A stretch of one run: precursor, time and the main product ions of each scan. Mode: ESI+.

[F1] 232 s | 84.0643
>50% at m/z 56.050.
<15% at m/z 57.071, 69.058.

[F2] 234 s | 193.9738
>50% at m/z 135.044.
15-50% at m/z 58.066, 107.049.

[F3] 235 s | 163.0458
>50% at m/z 140.030.
15-50% at m/z 116.966, 139.982, 163.046.
<15% at m/z 56.965, 80.945, 84.960, 98.956, 105.034, 122.019, 138.034.

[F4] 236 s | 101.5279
>50% at m/z 56.965, 79.018.
15-50% at m/z 70.013, 88.023.

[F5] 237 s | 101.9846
>50% at m/z 56.965, 79.018.
15-50% at m/z 88.024.
<15% at m/z 70.013.

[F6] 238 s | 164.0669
>50% at m/z 100.025.
15-50% at m/z 118.035, 141.025.
<15% at m/z 56.965, 71.877, 81.945, 82.014, 117.966, 123.040, 140.030, 140.982, 164.069.

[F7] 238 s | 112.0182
>50% at m/z 56.965, 77.013, 89.002, 98.007.
15-50% at m/z 61.040, 68.008, 86.019.
<15% at m/z 56.050.

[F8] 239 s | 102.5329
>50% at m/z 56.965.
15-50% at m/z 79.018, 88.023.
<15% at m/z 70.013.

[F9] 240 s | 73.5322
>50% at m/z 56.050.
15-50% at m/z 57.034.

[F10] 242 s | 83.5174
>50% at m/z 56.050.
15-50% at m/z 55.055, 72.003.

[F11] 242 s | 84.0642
>50% at m/z 56.050.
<15% at m/z 57.070.

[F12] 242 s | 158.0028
>50% at m/z 97.008, 106.992, 125.002.
15-50% at m/z 78.997.
<15% at m/z 56.965, 70.066, 115.047, 120.024, 130.008, 148.018, 158.003.

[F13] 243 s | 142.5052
>50% at m/z 120.024.
15-50% at m/z 97.008.
<15% at m/z 55.055, 56.943, 60.958, 60.987, 72.938, 78.998, 84.044, 96.081, 102.013, 113.964, 123.913.

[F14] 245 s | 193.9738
>50% at m/z 135.044.
15-50% at m/z 58.066, 107.049.

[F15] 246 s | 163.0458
>50% at m/z 140.030, 163.046.
15-50% at m/z 80.945, 116.966, 139.982.
<15% at m/z 84.960, 98.956, 105.034, 117.070, 122.019, 138.034, 145.065.

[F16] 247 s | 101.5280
>50% at m/z 56.965, 79.018.
15-50% at m/z 70.013, 88.023.

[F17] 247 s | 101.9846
>50% at m/z 56.965, 79.018.
15-50% at m/z 88.024.
<15% at m/z 70.013.

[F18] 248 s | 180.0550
>50% at m/z 56.965.
15-50% at m/z 97.992, 174.985.
<15% at m/z 54.035, 103.007, 116.002, 139.018, 156.974, 159.991, 170.012.

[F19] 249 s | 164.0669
>50% at m/z 100.025.
15-50% at m/z 82.014, 118.035, 123.041, 141.025.
<15% at m/z 56.966, 80.946, 102.092, 117.967, 120.102, 136.076, 139.982, 140.030, 140.982, 141.050.

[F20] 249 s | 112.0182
>50% at m/z 56.966, 77.013, 89.002, 98.008.
15-50% at m/z 68.008, 86.018.
<15% at m/z 61.040, 84.081, 88.023.

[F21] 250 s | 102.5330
>50% at m/z 56.965.
15-50% at m/z 79.018, 88.024.
<15% at m/z 70.013.

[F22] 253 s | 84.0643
>50% at m/z 56.050.
<15% at m/z 57.070.

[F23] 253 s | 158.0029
>50% at m/z 97.008, 106.992, 125.003.
15-50% at m/z 78.998.
<15% at m/z 56.965, 112.076, 112.112, 120.024, 130.008, 148.018.

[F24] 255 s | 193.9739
>50% at m/z 135.044.
15-50% at m/z 58.066, 107.049.
<15% at m/z 138.055, 176.070.

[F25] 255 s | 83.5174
>50% at m/z 56.050.
15-50% at m/z 55.055, 59.972.

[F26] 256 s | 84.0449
>50% at m/z 84.045.
15-50% at m/z 56.050.

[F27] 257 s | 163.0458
>50% at m/z 140.030, 163.046.
15-50% at m/z 116.966, 139.982.
<15% at m/z 80.946, 84.960, 98.956, 105.034, 117.070, 122.019, 138.034, 145.065.

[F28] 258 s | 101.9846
>50% at m/z 56.965.
15-50% at m/z 79.018, 88.024.
<15% at m/z 70.013.

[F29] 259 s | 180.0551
>50% at m/z 56.965.
15-50% at m/z 97.992, 116.002.
<15% at m/z 54.035, 139.018, 156.974, 159.992, 170.012, 174.985.

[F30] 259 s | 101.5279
>50% at m/z 56.965.
15-50% at m/z 70.013, 79.018, 88.024.

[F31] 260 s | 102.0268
>50% at m/z 56.965.
15-50% at m/z 79.018, 88.024.
<15% at m/z 70.013.

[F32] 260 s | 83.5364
>50% at m/z 56.050.
15-50% at m/z 52.676, 67.513, 71.833, 81.553.

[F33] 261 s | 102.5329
>50% at m/z 56.965.
15-50% at m/z 79.018, 88.023.
<15% at m/z 70.013.

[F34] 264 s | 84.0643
>50% at m/z 56.050.
<15% at m/z 50.904, 57.071, 63.989.

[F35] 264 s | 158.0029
>50% at m/z 97.008, 106.992, 125.003.
15-50% at m/z 78.997.
<15% at m/z 56.965, 112.076, 112.112, 115.047, 120.024, 130.008, 130.086, 148.018, 158.003.

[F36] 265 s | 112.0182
>50% at m/z 56.966, 77.013, 89.002.
15-50% at m/z 61.040, 68.008, 86.019, 98.007.
<15% at m/z 98.002.

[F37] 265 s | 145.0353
>50% at m/z 122.019.
<15% at m/z 60.987, 78.998, 84.960, 97.008, 104.009, 121.966, 145.035.

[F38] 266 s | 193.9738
>50% at m/z 135.044.
15-50% at m/z 58.066, 107.049.
<15% at m/z 176.070.

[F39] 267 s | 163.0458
>50% at m/z 140.030.
15-50% at m/z 105.034, 116.966, 139.982, 163.046.
<15% at m/z 80.946, 84.960, 98.956, 122.019, 138.034.

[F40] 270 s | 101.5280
>50% at m/z 56.965, 79.018.
15-50% at m/z 70.013, 88.023.

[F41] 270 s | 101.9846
>50% at m/z 56.965, 79.018.
15-50% at m/z 70.013, 88.023.

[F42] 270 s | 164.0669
>50% at m/z 100.025.
15-50% at m/z 82.014, 118.035, 123.040, 141.025.
<15% at m/z 106.037, 117.966, 136.076, 140.030, 140.982, 141.050.

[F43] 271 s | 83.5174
>50% at m/z 56.050.
15-50% at m/z 66.072, 81.066.

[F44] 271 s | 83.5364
>50% at m/z 56.050.
15-50% at m/z 53.721, 55.422, 60.309, 65.799, 68.974, 72.498.

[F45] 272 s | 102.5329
>50% at m/z 56.965.
15-50% at m/z 79.018, 88.024.
<15% at m/z 70.013.

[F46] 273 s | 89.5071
>50% at m/z 72.081.
15-50% at m/z 61.029.
<15% at m/z 72.045.

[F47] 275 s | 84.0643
>50% at m/z 56.050.
<15% at m/z 67.055.

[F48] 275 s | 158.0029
>50% at m/z 97.008, 106.992, 125.002.
15-50% at m/z 78.998.
<15% at m/z 56.965, 74.024, 112.076, 112.112, 120.023, 130.008, 148.018.

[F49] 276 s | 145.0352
>50% at m/z 122.019.
<15% at m/z 60.987, 78.997, 97.008, 104.009, 121.966, 145.035.

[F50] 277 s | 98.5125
>50% at m/z 56.965.

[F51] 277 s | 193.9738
>50% at m/z 135.044.
15-50% at m/z 58.066, 107.049.
<15% at m/z 56.965.

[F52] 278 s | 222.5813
>50% at m/z 176.980, 199.996.
15-50% at m/z 56.965, 103.007, 188.023, 202.039.
<15% at m/z 54.035, 84.996, 97.992, 121.017, 125.986, 140.002, 158.012, 158.970, 163.018, 170.012, 171.992, 174.985, 181.986, 182.012, 184.028, 194.991.

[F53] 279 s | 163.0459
>50% at m/z 140.030, 163.046.
15-50% at m/z 116.966, 139.982.
<15% at m/z 56.965, 57.071, 80.945, 84.960, 105.034, 122.019, 129.062, 138.034.

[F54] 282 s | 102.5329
>50% at m/z 56.965.
15-50% at m/z 79.018, 88.023.
<15% at m/z 70.013.

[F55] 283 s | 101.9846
>50% at m/z 56.965.
15-50% at m/z 79.018, 88.024.
<15% at m/z 70.013.

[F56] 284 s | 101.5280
>50% at m/z 56.965, 79.018.
15-50% at m/z 70.013, 88.024.

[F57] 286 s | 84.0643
>50% at m/z 56.050.
<15% at m/z 53.963, 54.893, 76.877.

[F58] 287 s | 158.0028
>50% at m/z 102.092, 125.002.
15-50% at m/z 57.071, 78.998, 97.008, 106.992.
<15% at m/z 56.966, 112.076, 112.112, 116.107, 120.024, 130.008, 148.019, 158.003.

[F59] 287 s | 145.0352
>50% at m/z 122.019.
<15% at m/z 60.987, 62.930, 78.997, 84.960, 97.008, 104.009, 121.966, 145.035.

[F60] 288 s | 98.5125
>50% at m/z 56.965.

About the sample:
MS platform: Q Exactive Plus
Setting: city: Newalla
Material: backyard soil
State: OK
Extract: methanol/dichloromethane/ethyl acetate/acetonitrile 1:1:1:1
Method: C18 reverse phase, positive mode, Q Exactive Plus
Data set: Universtiy of Oklahoma USA soils 2019
